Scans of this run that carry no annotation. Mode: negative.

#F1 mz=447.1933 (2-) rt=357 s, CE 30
109.7934 4
113.0244 31
115.0032 11
116.9718 6
118.9690 57
141.0165 14
155.0343 10
157.0139 10
193.4821 4
200.9458 15
200.9711 5
203.1358 5
217.0347 5
279.2318 4
282.9458 18
283.2621 13
327.0485 11
329.9396 4
357.0611 5
365.2664 19
367.0866 17
400.0032 4
425.1986 42
425.6992 25
426.1946 5
439.3195 100
440.3230 27

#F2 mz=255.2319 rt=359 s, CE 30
255.1604 1
255.2317 100
255.3030 1

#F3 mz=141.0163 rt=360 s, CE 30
59.0136 100

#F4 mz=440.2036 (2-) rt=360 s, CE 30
95.0134 6
101.0241 22
113.0239 100
114.0273 5
115.0032 27
119.0344 16
127.0395 8
129.0186 4
139.0031 6
155.0343 11
157.0136 26
161.0450 7
179.0556 5
217.0343 9
277.0552 14
277.2167 8
397.0967 45
398.0998 6
437.3029 16
438.3082 5
440.2053 66
657.3588 11
701.3498 4

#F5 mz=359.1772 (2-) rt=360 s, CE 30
85.0291 16
95.0134 4
113.0240 53
133.0137 6
175.0241 6
235.0447 7
277.2160 17
359.1757 32
437.3038 13
439.3196 100
440.3231 28

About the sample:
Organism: Medicago sativa (alfalfa silage)
Instrument: Thermo Orbitrap Exploris 120
Study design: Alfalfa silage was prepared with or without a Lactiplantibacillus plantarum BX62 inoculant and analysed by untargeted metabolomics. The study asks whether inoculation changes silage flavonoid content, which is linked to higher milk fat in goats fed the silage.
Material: alfalfa silage
Method: negative mode
Treatment: no inoculation (water spray control)
This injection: chromatography: Reversed phase; Phenomenex Kinetex HILIC (50 x 2.1 mm, 2.6 μm); factor: No inoculation
Study: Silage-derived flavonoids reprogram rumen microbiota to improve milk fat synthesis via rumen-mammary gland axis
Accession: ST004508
